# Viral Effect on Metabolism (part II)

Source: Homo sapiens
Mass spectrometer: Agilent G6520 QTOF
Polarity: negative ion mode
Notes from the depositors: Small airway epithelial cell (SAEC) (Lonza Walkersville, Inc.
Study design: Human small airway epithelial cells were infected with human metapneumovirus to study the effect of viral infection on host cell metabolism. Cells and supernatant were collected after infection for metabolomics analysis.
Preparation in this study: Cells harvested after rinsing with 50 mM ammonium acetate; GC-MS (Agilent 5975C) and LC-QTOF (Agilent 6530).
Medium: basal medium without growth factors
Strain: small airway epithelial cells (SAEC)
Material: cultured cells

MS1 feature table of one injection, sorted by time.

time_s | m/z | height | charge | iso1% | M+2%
468 | 365.088 | 1.7e3 | - | - | -
469 | 315.117 | 3.8e3 | - | - | -
469 | 150.017 | 1.8e3 | - | - | -
469 | 494.969 | 1.6e3 | - | - | -
469 | 122.967 | 1.6e3 | - | - | -
470 | 229.047 | 1.6e3 | - | - | -
470 | 124.999 | 1.2e3 | - | - | -
471 | 839.247 | 3.5e3 | 1 | 44 | -
471 | 454.156 | 1.5e3 | - | - | -
471 | 269.246 | 1.5e3 | - | - | -
472 | 693.177 | 3.6e3 | 1 | 43 | -
472 | 253.021 | 1.7e3 | - | - | -
472 | 1007.298 | 1.6e3 | - | - | -
472 | 923.229 | 1.5e3 | 1 | 44 | -
472 | 288.982 | 1.4e3 | - | - | -
472 | 945.211 | 1.3e3 | - | - | -
473 | 221.053 | 1.9e3 | - | - | -
473 | 569.148 | 1.4e3 | - | - | -
473 | 413.045 | 1.3e3 | - | - | -
473 | 265.021 | 1.3e3 | - | - | -
473 | 455.173 | 1.2e3 | - | - | -
474 | 341.009 | 1.6e3 | - | - | -
474 | 140.033 | 1.6e3 | - | - | -
475 | 547.120 | 3.4e3 | - | - | -
475 | 401.096 | 2.3e3 | - | - | -
475 | 366.081 | 2.0e3 | - | - | -
475 | 709.163 | 1.8e3 | - | - | -
475 | 777.161 | 1.5e3 | 1 | 43 | -
475 | 291.114 | 1.5e3 | - | - | -
475 | 631.091 | 1.4e3 | - | - | -
475 | 440.138 | 1.2e3 | - | - | -
476 | 463.040 | 2.8e3 | - | - | -
476 | 287.101 | 2.3e3 | - | - | -
476 | 512.144 | 2.2e3 | - | - | -
476 | 313.000 | 2.1e3 | - | - | -
476 | 131.081 | 1.5e3 | - | - | -
476 | 325.187 | 1.3e3 | - | - | -
477 | 490.163 | 4.0e3 | - | - | -
477 | 308.084 | 2.2e3 | - | - | -
477 | 405.068 | 1.6e3 | - | - | -
477 | 644.959 | 1.6e3 | - | - | -
477 | 185.154 | 1.2e3 | - | - | -
478 | 419.087 | 1.5e3 | - | - | -
478 | 658.212 | 1.4e3 | 1 | 39 | -
478 | 188.938 | 1.4e3 | - | - | -
478 | 415.109 | 1.3e3 | - | - | -
478 | 509.205 | 1.3e3 | - | - | -
478 | 680.193 | 1.2e3 | - | - | -
479 | 331.110 | 1.5e3 | - | - | -
479 | 382.092 | 1.3e3 | - | - | -
480 | 289.069 | 3.3e3 | - | - | -
480 | 323.113 | 3.2e3 | - | - | -
480 | 417.096 | 1.8e3 | - | - | -
480 | 897.205 | 1.6e3 | - | - | -
480 | 388.126 | 1.2e3 | - | - | -
481 | 378.971 | 1.5e3 | - | - | -
482 | 121.030 | 3.8e3 | - | - | -
482 | 285.034 | 2.3e3 | - | - | -
482 | 875.223 | 1.9e3 | 1 | 33 | 47
482 | 294.068 | 1.7e3 | - | - | -
482 | 273.082 | 1.3e3 | - | - | -
483 | 415.034 | 3.9e3 | - | - | -
483 | 341.154 | 2.8e3 | - | - | -
483 | 729.155 | 2.6e3 | 1 | 36 | -
483 | 555.099 | 1.5e3 | - | - | -
484 | 228.067 | 3.4e3 | - | - | -
484 | 548.123 | 1.8e3 | - | - | -
484 | 787.112 | 1.4e3 | - | - | -
485 | 279.056 | 2.6e3 | - | - | -
485 | 583.085 | 2.5e3 | - | - | -
485 | 331.047 | 2.3e3 | - | - | -
485 | 387.045 | 2.0e3 | - | - | -
485 | 417.093 | 2.0e3 | - | - | -
485 | 425.119 | 1.7e3 | - | - | -
486 | 395.112 | 3.5e3 | - | - | -
486 | 395.048 | 3.4e3 | - | - | -
486 | 180.998 | 2.7e3 | - | - | -
486 | 265.007 | 2.7e3 | - | - | -
486 | 765.128 | 2.1e3 | - | - | -
486 | 425.123 | 1.7e3 | 1 | 42 | -
486 | 933.180 | 1.6e3 | - | - | -
487 | 214.046 | 3.1e3 | - | - | -
487 | 765.133 | 2.2e3 | 1 | 36 | 88
487 | 137.034 | 1.9e3 | - | - | -
487 | 206.019 | 1.6e3 | - | - | -
487 | 512.140 | 1.3e3 | - | - | -
488 | 345.089 | 2.3e3 | - | - | -
488 | 474.988 | 1.3e3 | - | - | -
489 | 380.070 | 2.6e3 | - | - | -
489 | 444.993 | 1.7e3 | - | - | -
489 | 255.105 | 1.2e3 | - | - | -
490 | 599.076 | 3.8e3 | 1 | 23 | 23
490 | 417.030 | 1.5e3 | - | - | -
490 | 394.056 | 1.3e3 | - | - | -
491 | 823.088 | 1.6e3 | - | - | -
491 | 621.058 | 1.6e3 | - | - | -
491 | 231.058 | 1.3e3 | - | - | -
491 | 453.065 | 1.3e3 | - | - | -
491 | 598.081 | 1.2e3 | - | - | -
492 | 657.035 | 3.1e3 | 1 | 25 | 41
